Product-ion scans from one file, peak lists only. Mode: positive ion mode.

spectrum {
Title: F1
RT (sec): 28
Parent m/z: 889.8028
m/z, RelativeIntensity
441.2713, 87
459.2829, 97
488.6658, 70
512.3208, 88
527.2221, 82
573.3431, 100
608.3943, 89
831.0014, 82
}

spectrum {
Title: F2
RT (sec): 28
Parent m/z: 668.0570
m/z, RelativeIntensity
485.2916, 79
486.1129, 75
495.8902, 100
580.8065, 99
}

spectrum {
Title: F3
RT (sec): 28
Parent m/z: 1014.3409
m/z, RelativeIntensity
414.2721, 45
415.2542, 100
441.2717, 46
459.2800, 83
485.3019, 49
529.3247, 55
531.3345, 43
544.3458, 44
591.3644, 46
597.1124, 47
615.0887, 51
617.3800, 57
943.5645, 62
}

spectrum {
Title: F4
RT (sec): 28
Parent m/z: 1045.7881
m/z, RelativeIntensity
485.3073, 92
547.3363, 100
590.3756, 98
}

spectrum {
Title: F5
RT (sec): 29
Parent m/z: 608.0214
m/z, RelativeIntensity
415.2585, 36
459.2820, 97
503.3102, 100
547.3413, 54
591.3690, 44
}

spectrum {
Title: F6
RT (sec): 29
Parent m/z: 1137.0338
m/z, RelativeIntensity
441.2722, 100
459.2909, 71
483.2887, 55
485.2971, 60
503.3087, 70
529.3265, 73
547.3375, 77
573.3469, 96
619.4029, 55
661.3949, 57
767.4744, 70
768.4824, 63
774.2668, 52
810.5031, 59
811.5031, 57
872.5488, 55
943.5732, 80
987.6064, 63
1075.6615, 60
}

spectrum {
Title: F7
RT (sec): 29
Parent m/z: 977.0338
m/z, RelativeIntensity
414.2711, 59
415.2564, 91
441.2724, 89
458.2983, 100
459.2821, 68
511.0483, 47
529.3250, 96
547.3292, 48
564.3671, 50
590.3769, 82
591.3740, 80
606.7974, 49
608.3807, 68
634.4097, 83
635.3965, 65
678.4315, 59
685.5454, 46
696.4335, 55
766.4895, 72
848.3928, 67
854.5411, 79
855.5271, 92
899.5438, 80
942.5740, 70
}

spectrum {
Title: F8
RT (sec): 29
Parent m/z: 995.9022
m/z, RelativeIntensity
415.2554, 64
441.2683, 100
485.2930, 40
504.9728, 31
529.3224, 54
590.3851, 51
723.4467, 41
810.5109, 45
855.5463, 32
862.2079, 36
916.5681, 39
922.9278, 37
987.5986, 46
}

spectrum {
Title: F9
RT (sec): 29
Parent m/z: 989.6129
m/z, RelativeIntensity
414.2696, 30
415.2555, 33
441.2723, 100
458.2934, 23
459.2818, 25
485.2996, 34
503.3115, 34
529.3222, 31
546.3557, 28
547.3315, 26
573.3492, 30
590.3746, 25
591.3722, 24
652.4112, 23
782.4761, 26
810.5094, 37
811.5001, 26
854.5300, 36
872.5477, 34
898.5570, 26
899.5529, 25
916.5692, 23
942.5889, 27
943.5733, 27
}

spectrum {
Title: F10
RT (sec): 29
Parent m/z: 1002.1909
m/z, RelativeIntensity
415.2563, 84
652.4111, 100
654.0012, 76
661.3918, 71
702.9951, 77
767.4764, 92
810.4960, 83
942.6098, 94
980.6030, 79
996.6118, 96
}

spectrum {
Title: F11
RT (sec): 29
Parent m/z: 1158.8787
m/z, RelativeIntensity
441.2737, 100
485.2985, 95
542.7368, 54
617.3709, 71
722.4525, 76
731.4724, 59
}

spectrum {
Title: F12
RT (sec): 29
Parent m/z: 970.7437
m/z, RelativeIntensity
405.7585, 50
414.2693, 64
415.2549, 83
441.2719, 100
459.2829, 91
485.2969, 77
488.2937, 53
502.3161, 60
529.3240, 56
547.3417, 62
560.3994, 44
609.2466, 45
661.4066, 49
676.2127, 54
679.4169, 100
696.4279, 72
722.4528, 53
749.4391, 52
766.4678, 54
810.5140, 77
854.5347, 63
916.5748, 71
942.5927, 68
}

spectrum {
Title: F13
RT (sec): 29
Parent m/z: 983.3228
m/z, RelativeIntensity
414.2658, 25
415.2598, 20
441.2721, 100
458.2991, 21
459.2854, 36
485.2966, 40
503.3044, 28
529.3204, 44
546.3452, 23
547.3339, 23
573.3504, 43
582.7239, 19
591.3661, 23
634.4017, 34
635.3923, 31
679.4177, 32
705.4341, 25
723.4391, 32
741.3563, 22
766.4753, 30
784.4901, 26
854.5262, 32
855.5325, 43
942.5823, 32
945.5949, 22
960.5904, 26
969.6024, 26
971.6001, 25
}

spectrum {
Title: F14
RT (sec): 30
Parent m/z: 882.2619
m/z, RelativeIntensity
415.2570, 86
441.2724, 49
459.2818, 100
485.2994, 28
503.3098, 44
520.3327, 22
538.7737, 22
547.3296, 33
548.3376, 27
573.3547, 24
591.3657, 45
606.3698, 27
612.8884, 26
635.3993, 25
650.4091, 25
652.4142, 26
678.4401, 33
679.4139, 25
696.4384, 35
705.4322, 49
723.4470, 22
766.4816, 37
811.4908, 34
823.9069, 24
854.5349, 33
872.5541, 32
}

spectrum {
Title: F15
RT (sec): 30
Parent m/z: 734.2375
m/z, RelativeIntensity
415.2525, 72
441.2732, 85
503.3136, 66
547.3350, 55
591.3648, 100
635.3862, 80
}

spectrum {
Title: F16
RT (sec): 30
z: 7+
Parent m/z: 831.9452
m/z, RelativeIntensity
415.2562, 84
503.3114, 100
591.3674, 75
723.4493, 85
916.5801, 66
917.5577, 62
919.6708, 61
4977.8472, 97
}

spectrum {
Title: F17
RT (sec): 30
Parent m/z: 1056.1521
m/z, RelativeIntensity
414.2695, 48
415.2551, 87
441.2716, 100
458.2967, 64
485.2955, 100
502.3238, 55
617.3802, 49
634.4056, 59
635.3938, 56
679.4199, 57
749.4560, 57
811.4933, 52
872.5474, 89
873.5372, 66
898.5656, 82
942.5931, 84
943.5711, 64
960.6046, 77
986.6137, 91
987.6101, 61
1031.6267, 58
1048.6539, 75
}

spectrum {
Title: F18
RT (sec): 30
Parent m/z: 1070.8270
m/z, RelativeIntensity
414.2725, 28
441.2716, 100
458.2946, 23
459.2837, 24
485.2972, 33
529.3229, 33
590.3815, 30
591.3732, 19
634.3945, 21
652.4133, 27
661.4015, 21
669.9119, 21
679.4135, 18
722.4523, 24
740.4645, 22
766.4885, 25
810.5141, 29
837.5197, 21
854.5355, 27
872.5427, 20
899.5552, 24
916.5712, 22
986.6101, 31
1004.6392, 19
1030.6359, 33
1031.6293, 21
1048.6545, 26
}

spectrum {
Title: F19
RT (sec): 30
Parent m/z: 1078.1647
m/z, RelativeIntensity
414.2698, 24
415.2520, 27
441.2715, 100
485.3020, 78
502.3250, 39
503.3142, 30
529.3247, 80
573.3529, 24
591.3661, 33
617.3723, 42
678.4355, 34
679.4189, 27
696.4338, 26
784.4980, 29
854.5380, 28
872.5472, 27
898.5605, 39
899.5626, 25
942.5901, 26
969.5938, 26
1030.6481, 40
1032.6360, 26
1048.6527, 33
1065.6720, 24
1075.6599, 86
}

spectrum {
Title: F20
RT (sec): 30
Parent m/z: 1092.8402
m/z, RelativeIntensity
414.2692, 34
441.2745, 100
458.2954, 40
485.2967, 44
529.3218, 42
547.3423, 41
555.3518, 31
574.3578, 34
590.3793, 54
679.4233, 31
709.5642, 34
766.4757, 38
767.4703, 42
793.4924, 43
828.5208, 45
838.6190, 33
960.5953, 44
986.6213, 42
1031.6356, 41
1052.1056, 36
}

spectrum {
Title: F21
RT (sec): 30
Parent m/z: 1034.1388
m/z, RelativeIntensity
414.2703, 34
415.2547, 33
441.2724, 55
459.2842, 30
485.2988, 100
529.3219, 31
575.3599, 28
590.3815, 28
634.4131, 27
657.7271, 27
679.4142, 35
723.4380, 38
740.4649, 34
749.4602, 33
793.4852, 39
810.5005, 35
828.5206, 34
898.5589, 42
942.5838, 86
943.5800, 31
953.2599, 27
960.6063, 30
967.0997, 27
969.5886, 32
1030.6381, 36
}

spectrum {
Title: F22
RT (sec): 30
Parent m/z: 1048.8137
m/z, RelativeIntensity
414.2691, 34
439.2528, 19
441.2723, 100
458.2987, 35
459.2839, 19
485.2969, 33
502.3245, 23
506.6532, 20
529.3258, 33
546.3523, 31
547.3344, 21
590.3804, 26
610.0333, 20
617.3790, 27
679.4247, 25
705.4308, 32
766.4816, 30
767.4697, 33
810.4956, 27
811.4970, 29
854.5385, 28
855.5044, 22
898.5538, 34
924.5884, 22
942.5830, 30
956.5878, 23
}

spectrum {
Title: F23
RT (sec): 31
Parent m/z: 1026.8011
m/z, RelativeIntensity
414.2740, 30
441.2709, 65
459.2837, 32
483.2779, 43
485.2966, 100
503.3061, 43
529.3255, 52
547.3336, 35
573.3503, 31
590.3802, 42
590.5515, 28
617.3687, 35
618.1135, 27
661.4089, 53
705.4286, 32
723.4468, 32
766.4866, 38
810.5071, 49
828.5154, 36
855.5234, 43
881.5408, 37
898.5706, 34
916.5804, 45
986.6026, 40
}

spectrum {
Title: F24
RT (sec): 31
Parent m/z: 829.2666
m/z, RelativeIntensity
415.2527, 100
459.2841, 64
477.3062, 58
485.2963, 78
529.3416, 53
585.7047, 56
635.3848, 64
650.3950, 57
679.4121, 63
767.4646, 68
}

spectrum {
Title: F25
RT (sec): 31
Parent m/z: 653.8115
m/z, RelativeIntensity
415.1406, 50
415.2580, 87
441.2708, 95
459.2814, 100
503.3066, 60
547.3401, 65
560.3328, 58
591.3624, 67
}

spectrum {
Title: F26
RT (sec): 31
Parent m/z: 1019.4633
m/z, RelativeIntensity
402.9118, 46
415.2531, 49
441.2708, 100
459.2790, 88
485.2964, 63
503.3131, 86
529.3274, 77
568.0973, 52
590.3817, 69
600.9752, 45
604.2853, 44
617.3816, 79
634.4019, 79
679.4147, 59
767.4811, 59
801.8348, 52
899.5624, 57
916.5824, 58
986.6129, 75
}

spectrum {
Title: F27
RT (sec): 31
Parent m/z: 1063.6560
m/z, RelativeIntensity
414.2686, 53
415.2581, 81
439.2567, 59
441.2694, 70
442.2735, 64
459.2849, 54
485.2982, 100
502.3239, 63
529.3258, 85
547.3355, 64
635.3916, 63
740.4651, 69
766.4797, 63
793.4720, 65
801.4979, 75
855.5063, 64
984.6039, 67
986.6289, 68
}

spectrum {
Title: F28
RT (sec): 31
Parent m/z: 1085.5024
m/z, RelativeIntensity
414.2679, 23
441.2718, 100
485.2960, 28
485.9393, 23
499.5203, 23
592.3654, 26
678.4264, 39
746.2574, 27
828.5378, 27
854.5425, 32
916.5799, 43
943.5597, 30
987.6014, 42
1030.6401, 38
1085.5110, 47
}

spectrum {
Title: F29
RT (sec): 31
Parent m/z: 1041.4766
m/z, RelativeIntensity
403.1878, 38
405.8556, 45
414.2732, 75
435.7257, 44
441.2734, 100
459.2829, 59
485.3001, 45
529.3248, 52
590.3718, 45
617.3839, 75
635.3903, 50
661.4099, 60
705.4283, 54
723.4415, 68
725.4510, 60
812.5016, 55
986.6213, 59
1005.6357, 55
1030.6464, 64
}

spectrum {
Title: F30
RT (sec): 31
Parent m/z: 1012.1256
m/z, RelativeIntensity
441.2700, 71
503.3104, 100
599.8292, 74
617.3814, 67
635.4007, 75
826.5148, 77
854.5255, 78
961.5886, 81
}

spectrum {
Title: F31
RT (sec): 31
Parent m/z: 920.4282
m/z, RelativeIntensity
415.2527, 98
441.2728, 100
443.2856, 28
502.3188, 32
512.1605, 25
545.8558, 26
622.3091, 31
723.4471, 40
784.4843, 34
828.5159, 33
854.5427, 40
899.0796, 32
}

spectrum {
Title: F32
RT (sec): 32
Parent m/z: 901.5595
m/z, RelativeIntensity
414.2690, 30
415.2567, 42
437.8476, 20
441.2715, 100
458.2993, 34
459.2817, 35
485.2989, 44
573.3379, 27
661.4002, 27
722.4483, 45
767.4734, 37
811.5021, 29
854.5336, 47
}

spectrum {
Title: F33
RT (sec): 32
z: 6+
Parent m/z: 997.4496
m/z, RelativeIntensity
429.2722, 52
459.2920, 52
485.2989, 51
514.6329, 47
603.9178, 56
679.4231, 63
696.4468, 62
1357.8473, 65
4537.8457, 100
4625.7241, 88
}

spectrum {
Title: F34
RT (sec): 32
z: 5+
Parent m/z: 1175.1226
m/z, RelativeIntensity
438.6486, 38
486.6920, 44
674.3828, 48
706.3207, 52
855.5408, 62
1060.2095, 50
1203.8687, 60
2072.9500, 64
3502.9424, 68
5241.2383, 100
}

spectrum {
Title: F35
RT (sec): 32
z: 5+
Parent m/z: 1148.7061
m/z, RelativeIntensity
397.2433, 63
441.2695, 99
912.4924, 62
1097.7062, 70
1276.7413, 71
1345.1783, 84
1432.9437, 82
2281.5049, 88
4194.6914, 100
}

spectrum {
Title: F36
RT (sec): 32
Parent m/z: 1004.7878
m/z, RelativeIntensity
441.2685, 84
487.3134, 77
546.3496, 79
661.9530, 76
758.6927, 79
855.5299, 100
872.5247, 83
}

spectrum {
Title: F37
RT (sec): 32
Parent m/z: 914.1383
m/z, RelativeIntensity
441.2687, 100
449.9582, 68
643.4011, 85
669.5577, 76
723.4489, 75
767.4700, 73
}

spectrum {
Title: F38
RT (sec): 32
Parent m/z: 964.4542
m/z, RelativeIntensity
441.2722, 87
886.9832, 100
}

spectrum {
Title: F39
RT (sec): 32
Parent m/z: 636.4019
m/z, RelativeIntensity
415.2553, 61
459.2831, 100
460.2831, 49
503.3073, 67
520.3373, 47
547.3362, 72
567.5745, 38
591.3623, 50
614.8464, 39
}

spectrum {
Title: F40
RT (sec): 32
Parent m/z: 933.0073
m/z, RelativeIntensity
401.2649, 100
415.2578, 92
441.2727, 99
620.9544, 93
629.6519, 93
}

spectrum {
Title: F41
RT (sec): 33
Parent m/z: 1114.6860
m/z, RelativeIntensity
518.1144, 83
679.6129, 87
882.9131, 100
}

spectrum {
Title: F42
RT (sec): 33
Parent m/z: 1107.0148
m/z, RelativeIntensity
429.1359, 100
646.2964, 92
776.4565, 86
}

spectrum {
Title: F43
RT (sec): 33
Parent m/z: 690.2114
m/z, RelativeIntensity
419.6448, 85
437.0462, 83
524.8226, 74
543.0646, 100
}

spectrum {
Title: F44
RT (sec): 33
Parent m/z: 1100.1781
m/z, RelativeIntensity
609.7736, 88
676.1138, 82
819.5126, 100
1021.3973, 95
}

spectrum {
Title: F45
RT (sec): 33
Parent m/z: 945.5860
m/z, RelativeIntensity
486.2742, 83
512.1141, 100
}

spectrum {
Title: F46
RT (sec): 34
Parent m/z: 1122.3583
m/z, RelativeIntensity
593.9009, 89
608.5323, 95
1042.5886, 100
}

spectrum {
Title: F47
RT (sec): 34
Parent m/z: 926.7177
m/z, RelativeIntensity
498.6112, 90
704.0934, 93
827.5557, 100
}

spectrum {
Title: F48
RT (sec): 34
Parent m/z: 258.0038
m/z, RelativeIntensity
104.1069, 100
124.9997, 4
184.0732, 4
}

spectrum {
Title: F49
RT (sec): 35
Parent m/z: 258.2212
m/z, RelativeIntensity
104.1069, 100
124.9997, 4
184.0732, 4
}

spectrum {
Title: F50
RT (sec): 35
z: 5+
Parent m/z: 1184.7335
m/z, RelativeIntensity
879.4315, 79
910.7747, 77
3142.8186, 100
3679.5820, 99
}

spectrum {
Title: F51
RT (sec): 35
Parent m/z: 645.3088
m/z, RelativeIntensity
471.8483, 100
}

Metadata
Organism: Homo sapiens
Acquired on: Thermo Q Exactive Orbitrap
Study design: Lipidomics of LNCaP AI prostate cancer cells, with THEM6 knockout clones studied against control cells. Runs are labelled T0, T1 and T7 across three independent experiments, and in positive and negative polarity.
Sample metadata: method: positive polarity, reversed-phase C18; extract: butanol-methanol (1:1); strain: LNCaP AI; material: LNCaP AI cells; chromatography: Reversed phase; Acquity CSH C18 (100 x 2.1mm, 1.7um)
Dataset: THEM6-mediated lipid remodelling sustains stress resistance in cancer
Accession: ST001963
